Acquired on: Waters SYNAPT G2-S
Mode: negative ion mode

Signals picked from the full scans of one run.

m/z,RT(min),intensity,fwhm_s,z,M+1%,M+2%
671.465,11.28,1.6e3,34,-,-,-
707.485,11.30,9.5e3,44,1,41,-
775.512,11.30,3.7e3,44,-,-,-
570.510,11.30,3.5e3,13,1,43,-
769.502,11.30,3.0e3,45,-,-,-
762.534,11.30,2.8e3,20,-,-,-
808.518,11.30,2.5e3,36,-,-,-
705.470,11.30,2.4e3,37,-,-,-
724.498,11.30,2.2e3,35,-,-,-
772.518,11.30,2.1e3,41,-,-,-
775.545,11.31,4.3e3,36,1,52,-
694.474,11.31,3.8e3,42,-,-,-
809.530,11.31,2.8e3,15,-,-,-
803.544,11.31,1.9e3,40,1,82,-
648.519,11.31,1.8e3,9,1,44,-
773.531,11.33,8.0e3,42,-,-,-
741.506,11.33,3.1e3,36,-,-,-
729.506,11.33,2.1e3,47,-,-,-
795.535,11.33,1.6e3,37,-,-,-
715.509,11.35,1.6e4,40,1,46,17
474.361,11.35,1.2e4,21,1,30,11
719.485,11.35,4.6e3,47,-,-,-
703.490,11.35,3.8e3,40,-,-,-
816.501,11.35,3.3e3,12,-,-,-
776.513,11.35,2.2e3,24,-,-,-
677.522,11.35,2.1e3,23,1,45,-
924.643,11.35,1.8e3,22,1,46,-
848.536,11.35,1.7e3,9,-,-,-
675.459,11.35,1.6e3,39,-,-,-
845.423,11.35,1.6e3,17,-,-,-
747.516,11.38,6.0e4,39,1,37,12
834.522,11.38,3.0e4,97,-,-,-
621.436,11.38,2.9e4,8,1,34,7
810.529,11.38,2.1e4,26,1,44,19
836.535,11.38,1.4e4,109,1,38,-
745.500,11.38,1.0e4,43,1,55,-
675.355,11.38,9.9e3,8,1,57,16
786.527,11.38,8.3e3,23,1,53,-
721.500,11.38,8.1e3,42,1,43,-
888.621,11.38,7.7e3,20,1,50,23
677.476,11.38,7.7e3,48,-,-,-
744.552,11.38,7.2e3,30,1,46,16
789.525,11.38,5.6e3,20,-,-,-
765.510,11.38,4.7e3,38,1,41,-
819.518,11.38,4.7e3,15,1,53,-
761.530,11.38,4.6e3,37,-,-,-
771.515,11.38,3.5e3,38,-,-,-
481.323,11.38,2.7e3,9,-,-,-
760.516,11.38,2.6e3,33,-,-,-
743.539,11.38,2.2e3,30,-,-,-
806.544,11.38,2.0e3,20,1,61,-
752.557,11.38,2.0e3,26,1,48,-
770.503,11.38,1.9e3,32,-,-,-
862.605,11.38,1.7e3,15,1,37,-
820.537,11.38,1.7e3,10,-,-,-
896.610,11.38,1.6e3,22,-,-,-
662.477,11.39,5.2e3,44,-,-,-
779.517,11.39,3.5e3,25,1,50,-
676.490,11.39,3.3e3,26,-,-,-
639.494,11.39,3.0e3,16,1,56,-
728.557,11.39,2.8e3,28,1,45,-
767.528,11.39,2.6e3,20,-,-,-
768.549,11.39,1.6e3,39,1,52,-
785.526,11.39,1.6e3,15,-,-,-
808.536,11.41,3.4e3,13,-,-,-
778.572,11.41,2.0e3,14,1,43,-
824.541,11.41,1.7e3,26,-,-,-
789.527,11.50,2.4e3,23,-,-,-
279.233,11.51,1.6e4,5,-,-,-
481.319,11.51,1.7e3,13,-,-,-
383.316,11.51,1.7e3,7,-,-,-
653.510,11.70,1.9e3,13,1,43,-
731.526,11.76,1.6e3,14,-,-,-
535.400,11.78,2.2e3,5,1,41,-
557.457,11.79,1.7e3,10,-,-,-
397.369,11.83,2.0e4,11,1,27,4
497.293,11.85,2.0e3,11,1,43,-
353.342,11.94,4.8e3,9,1,22,-
639.495,11.96,3.9e4,10,1,34,8
739.419,11.96,1.0e4,11,1,52,16
255.233,11.96,3.0e3,4,1,15,-
590.490,11.96,2.0e3,8,1,40,34
661.439,11.98,2.3e3,72,-,-,-
281.249,12.01,3.4e3,4,1,13,-
395.353,12.06,2.6e3,8,1,27,-
369.337,12.13,3.6e4,7,1,23,4
469.262,12.13,3.5e3,7,1,39,-
767.531,12.13,2.1e3,15,1,58,-
538.448,12.14,2.3e3,8,1,39,-
485.273,12.16,4.2e3,7,1,36,13
557.457,12.16,2.2e3,8,1,42,-
793.547,12.16,1.9e3,8,1,46,52
666.603,12.18,3.2e3,15,1,43,15
702.579,12.18,2.6e3,10,1,42,38
325.311,12.18,2.2e3,6,1,23,-
611.464,12.18,1.9e3,6,1,41,-
775.544,12.18,1.7e3,18,-,-,-
513.303,12.19,2.3e3,10,1,42,-
766.528,12.21,2.2e3,21,-,-,-
1092.971,12.23,3.7e3,10,-,-,-
